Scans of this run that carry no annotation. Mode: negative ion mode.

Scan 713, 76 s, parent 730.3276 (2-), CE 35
{"peak_list": [[1201.9323, 159], [1001.7966, 152], [746.3152, 157], [684.4323, 303], [594.3785, 192], [592.4542, 150], [589.0805, 159], [552.3347, 254], [462.2849, 168], [398.8222, 148], [281.1989, 131], [280.7209, 145], [278.7622, 122], [243.8621, 119], [216.6974, 128], [212.7233, 124], [210.6086, 125], [195.3606, 132], [190.8606, 118], [189.0796, 118], [177.0914, 117], [174.9545, 155], [173.4104, 999], [173.4008, 714], [167.8042, 111], [158.9742, 241], [147.4519, 135], [147.1631, 113]]}

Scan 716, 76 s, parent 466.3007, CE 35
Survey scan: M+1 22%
{"peak_list": [[321.8724, 817], [316.2194, 956], [302.7469, 830], [246.7644, 852], [181.7840, 825], [94.1283, 999]]}

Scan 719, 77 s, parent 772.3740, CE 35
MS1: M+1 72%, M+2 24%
{"peak_list": [[726.4792, 635], [637.6058, 500], [564.2805, 498], [462.2838, 553], [172.2027, 413], [158.9744, 999], [145.9366, 441], [124.8967, 364], [115.9202, 467], [100.9329, 593], [92.0695, 249]]}

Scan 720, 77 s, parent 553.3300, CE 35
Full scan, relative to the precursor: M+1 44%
{"peak_list": [[469.9786, 478], [163.0378, 492], [158.9747, 999], [100.9333, 617], [73.9548, 397]]}

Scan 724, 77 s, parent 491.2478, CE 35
{"peak_list": [[379.4608, 84], [376.7491, 90], [354.2472, 90], [340.0554, 90], [337.2249, 88], [331.2668, 105], [324.0877, 101], [311.2403, 98], [269.1885, 83], [158.9747, 874], [133.8776, 94], [115.9201, 661], [100.9330, 999], [83.9457, 83]]}

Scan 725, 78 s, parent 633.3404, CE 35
{"peak_list": [[271.7625, 199], [250.0139, 200], [191.1563, 224], [173.4106, 999], [173.4014, 571], [162.4209, 245], [110.7871, 217], [100.7210, 217], [86.6043, 191], [78.1741, 200]]}

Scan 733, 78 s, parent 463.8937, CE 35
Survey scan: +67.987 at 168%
{"peak_list": [[362.4010, 999], [287.9861, 605], [259.9337, 659], [257.7337, 779], [246.3101, 618], [222.0181, 715], [191.9454, 937], [115.0459, 687]]}

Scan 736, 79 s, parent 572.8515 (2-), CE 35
{"peak_list": [[1136.5149, 125], [729.5278, 123], [362.5974, 122], [357.4206, 139], [342.6891, 104], [328.1512, 107], [271.4326, 104], [237.7731, 99], [232.9139, 116], [219.5216, 95], [219.3368, 100], [184.5263, 93], [180.1819, 107], [173.4039, 999], [164.9262, 107], [145.6224, 91], [139.2995, 90], [133.4419, 70], [132.3211, 99], [130.0684, 78], [127.6055, 75], [118.0829, 94], [109.7638, 71], [107.5625, 76]]}

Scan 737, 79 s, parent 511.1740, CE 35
{"peak_list": [[465.1677, 993], [333.0720, 999], [306.9159, 231], [274.1304, 221], [260.8820, 226], [242.1536, 197], [238.9303, 389], [238.8698, 304], [169.0028, 212], [102.9562, 561]]}

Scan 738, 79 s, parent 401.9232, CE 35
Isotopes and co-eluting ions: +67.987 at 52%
{"peak_list": [[275.7742, 421], [156.1004, 369], [147.1429, 377], [144.9912, 347], [129.9749, 999], [78.0899, 344], [74.0482, 350]]}

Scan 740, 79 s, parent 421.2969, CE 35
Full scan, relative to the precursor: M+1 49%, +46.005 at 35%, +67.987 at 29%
{"peak_list": [[368.2501, 226], [357.2824, 358], [243.9126, 217], [228.9914, 206], [179.9129, 216], [176.1482, 200], [148.9560, 588], [131.1037, 254], [119.1575, 221], [89.0238, 999], [73.9588, 189]]}

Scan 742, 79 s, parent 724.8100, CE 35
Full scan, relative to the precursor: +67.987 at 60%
{"peak_list": [[535.8540, 695], [464.1883, 643], [410.2098, 718], [384.8758, 978], [262.0754, 593], [248.8992, 999], [153.1867, 748]]}

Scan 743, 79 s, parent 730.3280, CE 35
{"peak_list": [[684.4352, 614], [594.3848, 525], [591.0148, 348], [552.3385, 832], [462.2876, 633], [368.2706, 350], [334.9898, 327], [185.2054, 326], [158.9760, 999], [158.9691, 311], [134.8817, 330], [115.9206, 515], [105.1115, 319], [100.9335, 707]]}

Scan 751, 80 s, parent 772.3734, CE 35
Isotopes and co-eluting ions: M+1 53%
{"peak_list": [[594.3839, 999], [533.6016, 406], [462.2861, 606], [429.6512, 469], [400.8588, 436], [352.3603, 425], [294.8383, 436], [234.8057, 378], [173.8114, 325], [160.9229, 315], [158.9752, 342], [134.0388, 293], [122.0165, 309], [100.9329, 501]]}

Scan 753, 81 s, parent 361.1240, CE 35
{"peak_list": [[339.4214, 62], [173.4081, 550], [164.5624, 70], [137.1148, 68], [108.8200, 78], [104.6895, 68], [72.5368, 63], [61.9879, 999]]}

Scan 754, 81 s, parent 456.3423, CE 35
{"peak_list": [[416.8570, 246], [410.2457, 986], [392.2350, 999], [235.9402, 248], [209.7986, 226], [201.1908, 196], [117.0073, 214], [97.0452, 195], [86.8619, 202]]}

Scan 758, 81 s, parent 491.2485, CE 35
{"peak_list": [[397.2891, 97], [331.2665, 126], [325.2447, 111], [158.9747, 821], [128.9001, 90], [115.9201, 612], [100.9330, 999]]}

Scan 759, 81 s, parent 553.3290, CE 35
{"peak_list": [[533.5813, 809], [530.2280, 832], [377.7708, 997], [314.2663, 818], [281.1438, 671], [275.0956, 754], [169.0959, 810], [158.9745, 999], [155.8637, 736], [91.0493, 685]]}

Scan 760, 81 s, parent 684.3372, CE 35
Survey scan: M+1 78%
{"peak_list": [[614.1837, 963], [460.5482, 865], [408.8474, 899], [399.3286, 961], [120.9059, 813], [112.9846, 999], [93.9924, 823], [93.9056, 882], [88.0188, 959]]}

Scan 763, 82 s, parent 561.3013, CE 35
{"peak_list": [[374.5321, 144], [218.2711, 155], [173.4122, 376], [173.4028, 999], [155.7256, 143], [134.7360, 135], [112.9848, 285], [103.5152, 137], [102.0998, 136], [99.7746, 142], [88.2892, 216], [77.4062, 146], [75.1855, 146]]}

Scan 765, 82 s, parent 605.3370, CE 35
{"peak_list": [[574.5664, 274], [505.2412, 253], [358.3724, 296], [307.7018, 298], [278.9679, 278], [175.0914, 281], [167.1237, 268], [158.9747, 997], [147.9089, 262], [120.0978, 232], [115.9198, 329], [112.9852, 331], [100.9331, 999]]}

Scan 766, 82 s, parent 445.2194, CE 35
{"peak_list": [[375.3659, 48], [225.1803, 38], [184.1942, 46], [151.9119, 37], [136.0834, 40], [112.9849, 999], [104.9533, 82], [68.9952, 394]]}

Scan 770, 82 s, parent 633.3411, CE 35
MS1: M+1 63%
{"peak_list": [[608.0798, 902], [503.6536, 999], [494.7572, 963], [292.2650, 895], [210.1259, 971], [153.8411, 930], [138.8544, 781]]}

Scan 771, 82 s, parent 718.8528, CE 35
{"peak_list": [[650.7892, 564], [630.5654, 614], [595.9221, 716], [473.7935, 619], [446.8468, 818], [433.3806, 634], [392.9872, 577], [242.9435, 815], [239.9582, 551], [174.9556, 999]]}

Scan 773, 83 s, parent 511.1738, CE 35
{"peak_list": [[465.1684, 843], [449.4871, 200], [374.8442, 198], [333.0716, 999], [315.0620, 216], [238.9301, 290], [183.8878, 169], [155.1969, 155], [133.8668, 152], [112.9853, 363], [102.9562, 336]]}

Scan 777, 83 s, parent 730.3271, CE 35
{"peak_list": [[684.4319, 704], [594.3843, 999], [552.3364, 758], [526.8936, 530], [520.3649, 455], [479.8900, 478], [470.9953, 426], [462.2869, 985], [433.5303, 472], [322.1604, 438], [235.0215, 424], [220.8642, 503], [190.0184, 470], [158.9753, 789], [115.9205, 726], [100.9336, 780]]}

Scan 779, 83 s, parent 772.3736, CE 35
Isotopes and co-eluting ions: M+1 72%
{"peak_list": [[640.8138, 844], [610.4814, 781], [594.3794, 722], [566.6725, 686], [395.7337, 615], [228.7937, 616], [220.8307, 619], [217.1276, 655], [171.9771, 501], [158.9747, 988], [128.0181, 524], [115.9198, 438], [100.9329, 999]]}

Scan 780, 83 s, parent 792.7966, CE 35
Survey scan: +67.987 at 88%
{"peak_list": [[521.4062, 989], [390.4377, 821], [341.9842, 822], [316.8846, 878], [248.8974, 979], [226.9489, 806], [216.9476, 999], [209.8195, 638], [204.9091, 640]]}

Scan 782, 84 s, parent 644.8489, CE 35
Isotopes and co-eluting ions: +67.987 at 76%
{"peak_list": [[311.2630, 410], [304.9136, 999], [300.3174, 452], [277.1870, 539], [216.0332, 424], [199.0476, 411], [174.9552, 646], [125.8761, 402]]}

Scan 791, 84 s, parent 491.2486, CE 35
{"peak_list": [[445.3499, 104], [331.2657, 114], [237.9820, 89], [237.9686, 73], [158.9746, 785], [119.9912, 61], [115.9201, 783], [100.9330, 999], [88.0011, 83]]}

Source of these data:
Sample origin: Homo sapiens
Acquired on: Obitrap ID-X Tribrid
Sample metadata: clinical group: deceased body donor; decomposition stage: Skeletonised; method: HILIC, negative ESI, metabolomics; time: 872 days post-mortem; material: tibial bone
Title: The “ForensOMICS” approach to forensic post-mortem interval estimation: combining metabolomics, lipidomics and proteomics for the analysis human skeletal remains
